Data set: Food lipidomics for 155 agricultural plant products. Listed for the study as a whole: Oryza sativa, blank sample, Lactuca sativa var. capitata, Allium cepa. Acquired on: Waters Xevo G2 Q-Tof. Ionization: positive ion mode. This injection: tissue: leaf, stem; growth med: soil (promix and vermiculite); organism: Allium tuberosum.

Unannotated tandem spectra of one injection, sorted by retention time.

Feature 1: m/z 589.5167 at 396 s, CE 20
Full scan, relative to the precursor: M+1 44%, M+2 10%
strong (>30%): 139.040 589.516
medium (5-30%): 151.041 155.017 155.036 165.056
weak (<5%): 109.098 123.049 127.041 137.060 153.051 197.074 447.474 571.508

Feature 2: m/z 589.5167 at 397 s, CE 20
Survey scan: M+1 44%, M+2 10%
strong (>30%): 139.041 589.521
medium (5-30%): 155.037 165.044
weak (<5%): 123.044 123.120 127.039 137.063 140.043 153.055 155.024 165.056 166.056 571.511

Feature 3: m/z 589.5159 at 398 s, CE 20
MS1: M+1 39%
strong (>30%): 589.519
medium (5-30%): 127.043 139.040 155.036
weak (<5%): 140.050 151.046 152.050 153.052 153.061 165.059 165.066 179.066 179.077 572.497

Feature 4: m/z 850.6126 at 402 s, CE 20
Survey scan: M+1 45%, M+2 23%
strong (>30%): 250.053
medium (5-30%): 109.100 114.086 123.120 137.132 149.129 177.159 245.228 251.057 252.042 454.223 632.439 658.421 850.612

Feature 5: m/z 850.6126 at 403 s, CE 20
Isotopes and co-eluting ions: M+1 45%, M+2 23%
strong (>30%): 250.052
medium (5-30%): 121.104 123.117 137.130 138.018 149.135 245.227 251.052 274.084 421.264 442.231 510.303 646.450 780.045

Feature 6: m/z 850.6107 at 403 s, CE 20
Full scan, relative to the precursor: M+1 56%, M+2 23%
strong (>30%): 250.052
medium (5-30%): 109.102 123.112 135.117 149.132 175.153 250.016 251.054 251.270 304.090 463.423 590.365 632.384 674.444

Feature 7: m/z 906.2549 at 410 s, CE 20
strong (>30%): 221.083 341.019 355.071 429.088 430.088 906.250
medium (5-30%): 147.065 207.032 281.052 342.016 343.013 356.069 429.064 431.091

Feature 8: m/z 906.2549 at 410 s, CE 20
strong (>30%): 221.085 281.050 341.016 355.069 429.089 430.089 906.257
medium (5-30%): 207.031 222.085 282.053 342.023 356.068 357.065 431.085

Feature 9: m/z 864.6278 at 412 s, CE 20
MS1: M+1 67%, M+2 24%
strong (>30%): 264.067 266.084 864.631
medium (5-30%): 109.102 123.117 135.116 265.070 267.072 267.092 268.077 320.129 332.128
weak (<5%): 121.102 232.041

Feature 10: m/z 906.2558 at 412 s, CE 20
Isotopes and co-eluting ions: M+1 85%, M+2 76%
strong (>30%): 221.085 281.048 341.016 355.068 356.069 429.085 430.085 906.257
medium (5-30%): 147.065 207.033 266.997 342.014 430.065 431.080

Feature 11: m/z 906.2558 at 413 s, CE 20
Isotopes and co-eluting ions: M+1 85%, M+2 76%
strong (>30%): 221.084 281.049 341.016 355.068 429.086 430.091 906.252
medium (5-30%): 147.069 207.030 266.994 342.020 356.074 357.067 431.083

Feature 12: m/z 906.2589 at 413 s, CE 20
strong (>30%): 221.084 281.050 341.016 355.067 429.082 429.097 430.091 431.089 906.259
medium (5-30%): 207.037 295.096 342.020 343.021 400.984

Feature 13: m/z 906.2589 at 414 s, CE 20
strong (>30%): 221.085 281.053 341.018 355.068 429.084 430.090 906.255
medium (5-30%): 147.064 207.033 295.110 355.085 356.073 357.065 431.090

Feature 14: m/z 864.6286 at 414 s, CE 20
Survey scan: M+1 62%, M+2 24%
strong (>30%): 264.069 266.084 864.631
medium (5-30%): 107.086 121.100 123.116 135.118 137.131 161.134 232.041 261.104 265.071 267.087 456.255

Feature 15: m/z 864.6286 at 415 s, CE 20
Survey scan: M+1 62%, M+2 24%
strong (>30%): 264.067 266.085 864.630
medium (5-30%): 109.104 149.131 204.046 206.066 232.044 265.072 267.088 278.091 320.124 455.249 456.248

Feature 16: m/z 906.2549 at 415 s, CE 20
strong (>30%): 221.086 281.051 341.013 355.068 429.083 430.077
medium (5-30%): 207.038 281.030 281.066 283.045 341.028 356.075 369.125 430.102

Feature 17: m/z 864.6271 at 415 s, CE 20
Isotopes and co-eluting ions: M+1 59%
strong (>30%): 264.067 266.083 864.637
medium (5-30%): 121.102 137.131 149.131 232.040 265.070 267.088 271.926 304.158 320.134 677.496 821.672

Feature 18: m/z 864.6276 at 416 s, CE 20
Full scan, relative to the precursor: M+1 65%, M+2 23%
strong (>30%): 264.069 266.082 864.627
medium (5-30%): 109.101 121.101 137.135 189.161 232.042 265.066 265.082 267.087 389.217 592.356 833.638

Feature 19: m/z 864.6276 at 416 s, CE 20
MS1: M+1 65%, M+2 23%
strong (>30%): 264.066 266.084 864.623
medium (5-30%): 107.085 121.105 135.118 232.044 265.058 265.073 267.078 267.092 278.078 388.182 524.319

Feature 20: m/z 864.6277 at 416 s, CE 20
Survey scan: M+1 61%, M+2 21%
strong (>30%): 264.067 266.085 864.628
medium (5-30%): 137.132 149.132 201.149 232.040 265.064 265.077 320.136 348.161 388.195 524.280 524.317

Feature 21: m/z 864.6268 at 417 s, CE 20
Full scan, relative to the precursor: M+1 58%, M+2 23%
strong (>30%): 264.069 266.088 864.621
medium (5-30%): 107.074 137.132 265.071 266.071 320.128 320.141 334.138 456.263 480.233 778.573 796.558

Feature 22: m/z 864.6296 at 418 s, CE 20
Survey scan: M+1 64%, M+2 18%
strong (>30%): 264.067 266.089 267.077
medium (5-30%): 107.080 109.102 121.104 163.159 179.171 239.179 267.089 268.085 320.129 456.262 864.621

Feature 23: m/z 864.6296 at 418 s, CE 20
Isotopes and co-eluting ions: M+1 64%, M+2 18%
strong (>30%): 264.066 265.084 266.077 266.090
medium (5-30%): 121.102 123.111 135.114 267.081 278.084 320.132 387.192 444.259 587.621 832.594

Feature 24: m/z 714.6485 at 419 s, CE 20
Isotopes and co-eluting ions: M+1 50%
strong (>30%): 107.086 109.103 121.100 123.112 123.120 135.120 149.132 161.138 163.148 599.486 666.528
medium (5-30%): 147.122 159.117 601.506

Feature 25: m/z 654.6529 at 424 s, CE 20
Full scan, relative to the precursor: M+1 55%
strong (>30%): 105.069 109.101 109.107 121.103 123.119 135.117 149.133 177.158 189.150 189.166 191.182 619.643 620.640 654.645

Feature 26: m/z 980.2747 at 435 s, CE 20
strong (>30%): 221.083 281.051 341.016 355.068 429.086 503.107 980.273
medium (5-30%): 147.066 267.001 282.054 356.072 415.031 430.074 431.086

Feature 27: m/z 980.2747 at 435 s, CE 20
strong (>30%): 221.084 281.049 341.017 355.069 415.029 429.087 430.091 980.277
medium (5-30%): 207.033 282.051 283.045 295.101 356.072 503.101

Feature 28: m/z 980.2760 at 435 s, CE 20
strong (>30%): 221.084 281.052 341.016 355.070 429.088 980.281
medium (5-30%): 147.067 282.053 342.011 356.071 415.027 430.090 503.102 504.106

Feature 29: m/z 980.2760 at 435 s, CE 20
strong (>30%): 221.084 281.051 341.018 355.068 429.086
medium (5-30%): 147.067 207.033 282.052 295.104 415.038 429.107 430.093 503.112 980.280

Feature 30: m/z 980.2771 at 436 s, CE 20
strong (>30%): 221.082 281.051 341.015 355.069 429.088 503.107 980.278
medium (5-30%): 147.067 207.038 282.053 356.071 415.035 430.094 431.085

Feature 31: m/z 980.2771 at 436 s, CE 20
strong (>30%): 221.085 281.051 341.016 355.068 429.087
medium (5-30%): 147.067 282.052 342.018 356.071 415.037 430.088 503.102 504.111 980.282

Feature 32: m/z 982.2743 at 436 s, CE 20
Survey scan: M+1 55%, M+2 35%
strong (>30%): 221.087 281.048 282.049 341.016 355.070 429.084 982.277
medium (5-30%): 207.034 283.051 356.062 415.038 430.088 431.084 503.103

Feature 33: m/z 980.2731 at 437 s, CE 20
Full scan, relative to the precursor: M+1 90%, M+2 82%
strong (>30%): 221.087 281.052 341.015 355.069 429.087 503.106
medium (5-30%): 147.062 207.035 282.048 342.018 415.037 430.079 431.090 980.286

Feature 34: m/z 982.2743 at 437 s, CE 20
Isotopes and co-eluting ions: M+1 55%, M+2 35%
strong (>30%): 221.084 281.051 282.055 341.017 355.068 429.087 982.262
medium (5-30%): 147.069 283.050 342.021 356.072 357.074 430.090 503.105

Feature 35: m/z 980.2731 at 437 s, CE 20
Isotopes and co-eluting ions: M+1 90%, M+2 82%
strong (>30%): 221.085 281.050 341.019 355.069 429.089 503.108 980.281
medium (5-30%): 147.065 221.077 282.057 356.072 415.035 430.092 504.105

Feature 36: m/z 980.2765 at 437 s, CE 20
strong (>30%): 221.082 281.051 341.018 355.067 429.087 980.267
medium (5-30%): 147.068 207.032 295.103 342.020 356.070 357.077 430.070 503.106

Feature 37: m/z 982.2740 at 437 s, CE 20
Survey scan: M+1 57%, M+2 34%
strong (>30%): 221.086 281.050 282.053 341.017 355.067 429.089 430.086 503.106 982.276
medium (5-30%): 147.065 207.031 222.084 281.037 342.019

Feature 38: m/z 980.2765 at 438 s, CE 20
strong (>30%): 221.083 281.050 341.016 355.069 429.085 503.100 980.274
medium (5-30%): 147.064 207.034 282.050 295.102 415.034 430.087 504.104

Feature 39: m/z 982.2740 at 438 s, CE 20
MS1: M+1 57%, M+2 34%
strong (>30%): 221.084 281.050 282.052 341.024 355.070 356.070 429.086 430.090 503.100 982.273
medium (5-30%): 147.065 283.048 431.079 504.107

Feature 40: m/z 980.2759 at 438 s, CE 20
strong (>30%): 221.083 281.051 341.018 355.067 429.087 503.103 980.273
medium (5-30%): 147.064 207.034 282.050 342.017 356.074 430.089 504.114

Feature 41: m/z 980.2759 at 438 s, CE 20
strong (>30%): 221.084 281.051 341.018 355.071 429.087 980.282
medium (5-30%): 147.067 267.002 282.049 356.070 430.087 503.089 503.113 505.095

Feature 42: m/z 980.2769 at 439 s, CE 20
strong (>30%): 221.083 281.050 341.016 355.070 429.090 503.106
medium (5-30%): 207.037 282.049 355.050 356.072 430.081 430.097 504.099 980.273

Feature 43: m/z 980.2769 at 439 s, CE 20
strong (>30%): 221.084 281.050 341.016 355.069 429.080 429.098 503.108 980.281
medium (5-30%): 147.064 207.035 356.072 415.034 430.092 504.111

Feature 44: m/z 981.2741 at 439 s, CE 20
strong (>30%): 221.086 281.052 341.019 355.072 356.067 415.034 429.090 503.113 981.268
medium (5-30%): 207.032 221.077 282.050 295.101 430.085

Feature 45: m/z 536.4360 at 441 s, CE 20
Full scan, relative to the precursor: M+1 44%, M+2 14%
strong (>30%): 119.087 120.093 145.101 157.103 171.115 219.122 444.364
medium (5-30%): 133.100 133.107 143.083 174.134 185.133 202.175 209.132

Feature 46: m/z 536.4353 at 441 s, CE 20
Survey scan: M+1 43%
strong (>30%): 105.071 107.084 119.091 121.098 145.106 147.112 157.098 159.117 171.118 197.135 198.142 235.121 444.388 536.437

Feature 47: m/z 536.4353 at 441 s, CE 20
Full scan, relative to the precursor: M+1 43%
strong (>30%): 105.069 107.090 119.083 133.102 145.104 147.118 157.100 159.118 171.120 173.131 199.148 237.172 365.322 444.385

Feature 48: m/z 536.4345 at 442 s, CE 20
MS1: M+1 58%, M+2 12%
strong (>30%): 105.070 106.068 121.105 133.103 136.125 169.104 171.114 177.160 183.114 198.131 209.134 213.163 235.142 444.377

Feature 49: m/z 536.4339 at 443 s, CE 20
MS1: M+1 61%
strong (>30%): 105.071 109.102 117.075 119.085 121.103 133.101 161.131 186.130 189.168 444.374 445.379
medium (5-30%): 196.119 199.150 207.108

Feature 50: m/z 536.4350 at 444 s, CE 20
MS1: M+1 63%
strong (>30%): 107.082 119.087 123.117 133.102 143.087 145.102 157.101 159.119 185.126 199.151 444.370
medium (5-30%): 105.075 177.166 536.437

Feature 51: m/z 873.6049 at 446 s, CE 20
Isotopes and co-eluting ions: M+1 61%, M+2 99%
strong (>30%): 873.597
medium (5-30%): 246.034
weak (<5%): 109.095 244.041 262.027 312.112 315.086 533.242 534.255 593.281 671.706 687.633 855.552 857.594

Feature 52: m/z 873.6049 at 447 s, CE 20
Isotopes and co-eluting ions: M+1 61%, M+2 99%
strong (>30%): 873.598
weak (<5%): 244.023 244.042 312.100 313.245 449.236 528.180 534.232 592.230 593.262 594.283 688.601 856.589 857.596

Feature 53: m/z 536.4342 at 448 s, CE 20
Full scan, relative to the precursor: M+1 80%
strong (>30%): 107.086 119.085 121.095 133.098 145.104 147.119 157.100 159.118 171.119 173.133 176.138 177.154 444.369
medium (5-30%): 131.079

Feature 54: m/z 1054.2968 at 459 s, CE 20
strong (>30%): 221.085 281.052 355.070 429.085 1054.298
medium (5-30%): 207.033 222.085 282.051 295.103 341.018 356.069 415.037 430.092 503.109

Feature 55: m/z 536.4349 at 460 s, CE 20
strong (>30%): 105.069 109.100 119.085 121.103 123.116 137.135 145.104 147.117 157.104 161.134 171.118 177.164 223.140 444.376

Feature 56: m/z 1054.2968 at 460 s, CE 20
strong (>30%): 221.084 281.050 341.018 355.070 429.087 1054.301
medium (5-30%): 207.032 282.051 295.102 356.069 415.032 430.083 503.108 504.110

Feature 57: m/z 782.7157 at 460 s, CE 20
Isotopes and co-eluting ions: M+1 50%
strong (>30%): 109.098 123.115 147.112 147.120 149.134 159.122 163.152 175.153 184.064 184.076 185.135 189.162 217.188 509.449

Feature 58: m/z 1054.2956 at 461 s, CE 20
strong (>30%): 221.085 281.053 355.069 429.086
medium (5-30%): 147.066 207.035 282.053 295.103 341.018 356.067 357.065 430.088 503.108 1054.297

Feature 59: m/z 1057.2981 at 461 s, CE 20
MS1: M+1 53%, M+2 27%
strong (>30%): 221.084 281.051 282.052 341.014 355.070 356.070 357.067 429.089 431.089 1057.305
medium (5-30%): 222.083 416.037 430.091 504.113

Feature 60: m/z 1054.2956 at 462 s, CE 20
strong (>30%): 221.084 281.051 355.068
medium (5-30%): 147.067 222.083 282.051 295.099 341.021 356.066 357.055 357.070 429.089 503.113 1054.298

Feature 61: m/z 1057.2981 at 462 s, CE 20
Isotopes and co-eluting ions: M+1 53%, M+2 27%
strong (>30%): 221.085 281.052 283.046 355.071 356.069 357.048 357.073 430.092 1057.288
medium (5-30%): 222.078 282.054 341.018 342.017 431.084

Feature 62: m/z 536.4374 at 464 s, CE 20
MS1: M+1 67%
strong (>30%): 105.067 119.084 121.099 147.117 157.100 159.117 183.120 199.153 209.129 241.191 267.214 444.373
medium (5-30%): 135.112 143.081

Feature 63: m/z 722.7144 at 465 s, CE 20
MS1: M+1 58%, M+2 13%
strong (>30%): 111.113 121.097 135.115 149.128 215.179 303.232
medium (5-30%): 105.067 133.101 155.182 161.133 163.145 163.159 339.206 483.490

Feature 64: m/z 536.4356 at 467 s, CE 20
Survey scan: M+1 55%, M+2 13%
strong (>30%): 111.108 119.087 121.104 145.101 147.120 157.105 159.115 169.104 173.132 177.164 197.130 215.182 444.369 445.370

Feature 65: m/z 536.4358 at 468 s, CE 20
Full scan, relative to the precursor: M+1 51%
strong (>30%): 105.071 119.085 121.110 157.101 183.120 199.145 275.189 444.373
medium (5-30%): 109.105 135.112 145.099 147.113 185.138 254.190

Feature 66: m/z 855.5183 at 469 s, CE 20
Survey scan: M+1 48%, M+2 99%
strong (>30%): 855.518
weak (<5%): 145.187 244.029 244.038 246.045 310.008 311.092 312.106 339.227 381.090 433.190 505.460 573.553 850.238

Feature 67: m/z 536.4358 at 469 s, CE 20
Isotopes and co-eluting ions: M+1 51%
strong (>30%): 105.073 121.099 123.113 133.100 145.103 147.113 169.099 185.135 235.147 241.194 267.205 320.248 444.362 445.371

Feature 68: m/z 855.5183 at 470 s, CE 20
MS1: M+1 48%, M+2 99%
strong (>30%): 855.520
weak (<5%): 203.104 244.018 244.041 246.037 246.048 310.005 312.084 314.097 380.160 552.851 594.745 671.591 673.626

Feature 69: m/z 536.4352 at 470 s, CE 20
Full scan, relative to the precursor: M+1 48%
strong (>30%): 109.096 119.084 121.099 133.102 145.101 157.103 159.123 171.110 209.130 444.347 444.384
medium (5-30%): 107.084 131.088 171.120

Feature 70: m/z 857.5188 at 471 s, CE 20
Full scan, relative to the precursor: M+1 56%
strong (>30%): 857.519
medium (5-30%): 855.529
weak (<5%): 175.975 244.041 246.037 310.017 314.102 380.057 380.074 382.155 673.596 673.646 855.478 855.838

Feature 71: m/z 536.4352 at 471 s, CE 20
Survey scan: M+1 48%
strong (>30%): 105.068 107.084 109.099 119.086 121.105 133.100 137.132 147.116 157.099 159.116 169.068 197.127 265.195 444.366

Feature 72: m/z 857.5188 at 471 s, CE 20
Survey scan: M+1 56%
strong (>30%): 857.522
medium (5-30%): 855.514
weak (<5%): 244.050 246.025 246.037 310.003 312.094 314.090 380.082 446.125 446.143 515.261 573.489 673.605

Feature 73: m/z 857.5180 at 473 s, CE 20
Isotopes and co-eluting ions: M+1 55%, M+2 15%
strong (>30%): 857.523
medium (5-30%): 855.517
weak (<5%): 174.965 204.119 244.038 245.046 246.024 246.045 313.229 314.113 320.818 379.140 489.198 581.496

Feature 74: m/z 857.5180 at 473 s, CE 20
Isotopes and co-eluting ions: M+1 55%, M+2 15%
strong (>30%): 857.524
medium (5-30%): 244.039 448.150 855.280 855.528
weak (<5%): 123.114 159.114 246.036 310.009 314.100 379.066 380.175 517.184 855.489

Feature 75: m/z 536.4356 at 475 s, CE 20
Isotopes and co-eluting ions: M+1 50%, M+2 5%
strong (>30%): 119.084 157.104 209.136 444.373
medium (5-30%): 109.100 133.103 135.126 185.131 196.991 213.158 214.171 265.193 266.197 324.294

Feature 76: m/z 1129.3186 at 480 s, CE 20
strong (>30%): 221.083 281.050 341.014 355.072 429.089 1129.308
medium (5-30%): 147.068 207.035 282.043 295.096 356.068 357.073 430.094 503.104

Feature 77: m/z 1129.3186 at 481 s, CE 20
strong (>30%): 221.084 281.052 355.069 429.088
medium (5-30%): 147.058 282.055 295.100 341.017 356.070 357.067 430.083 431.075 503.113 1129.328

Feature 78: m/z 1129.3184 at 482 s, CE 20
strong (>30%): 221.084 281.048 341.016 355.070 429.088 1129.307
medium (5-30%): 207.036 282.051 295.104 356.058 356.072 357.066 430.089 431.084

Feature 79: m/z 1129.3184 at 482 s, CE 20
strong (>30%): 221.083 281.054 341.020 355.069 356.071 429.089 1129.315
medium (5-30%): 207.033 282.050 295.102 357.057 430.089 431.094 503.104

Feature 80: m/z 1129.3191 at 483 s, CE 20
strong (>30%): 221.084 281.050 355.069 356.067 429.086 430.088 1129.325
medium (5-30%): 222.084 282.051 295.104 341.017 357.062 415.039 503.104

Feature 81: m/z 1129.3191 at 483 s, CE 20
strong (>30%): 221.086 281.049 355.069 429.089 1129.327
medium (5-30%): 207.033 282.052 295.101 341.013 342.018 356.069 430.076 430.095 431.084

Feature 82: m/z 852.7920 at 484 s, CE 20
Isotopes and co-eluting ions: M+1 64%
strong (>30%): 107.084 109.100 119.085 121.101 123.117 135.109 135.117 149.133 161.130 163.148 189.168 191.179 217.195
medium (5-30%): 175.147

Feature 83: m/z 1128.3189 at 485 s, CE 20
strong (>30%): 221.082 281.048 341.018 355.070 429.085
medium (5-30%): 281.067 282.055 295.111 342.027 356.068 357.070 369.128 430.092 503.101

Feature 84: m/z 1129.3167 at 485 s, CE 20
strong (>30%): 221.080 281.049 355.070 429.092 430.083 1129.312
medium (5-30%): 207.032 221.094 282.056 341.020 356.072 357.063 415.035 430.103

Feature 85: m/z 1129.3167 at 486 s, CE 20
strong (>30%): 221.080 281.052 341.018 355.067 429.089 1129.328
medium (5-30%): 207.030 221.091 296.095 356.062 357.064 430.082 431.082 503.104

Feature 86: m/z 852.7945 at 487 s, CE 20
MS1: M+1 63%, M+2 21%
strong (>30%): 107.082 109.101 121.102 123.120 147.120 149.136 163.147 177.161 203.181
medium (5-30%): 105.071 135.119 189.160 217.198 836.564

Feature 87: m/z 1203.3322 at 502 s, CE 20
strong (>30%): 221.082 281.051 355.067 429.085 503.104 1203.321
medium (5-30%): 222.085 295.104 341.016 356.069 357.073 430.077 430.108 504.131

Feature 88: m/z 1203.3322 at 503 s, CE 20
strong (>30%): 221.086 281.048 355.068 429.086 430.086 1203.340
medium (5-30%): 207.030 221.075 282.051 295.096 341.009 356.077 503.097 504.115

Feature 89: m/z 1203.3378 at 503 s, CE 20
strong (>30%): 221.084 281.051 355.070 429.089 430.091 503.108 1203.326
medium (5-30%): 207.032 295.107 341.025 356.065 356.084 357.070 504.107

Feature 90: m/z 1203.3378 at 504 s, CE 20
strong (>30%): 221.085 281.052 341.018 355.068 429.086 503.106 1203.338
medium (5-30%): 207.025 282.049 295.110 356.078 357.071 369.123 430.087

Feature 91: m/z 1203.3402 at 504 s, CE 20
strong (>30%): 221.083 281.051 355.069 429.088 430.086 503.106 1203.338
medium (5-30%): 282.053 295.101 341.020 356.075 415.039 431.083 504.105
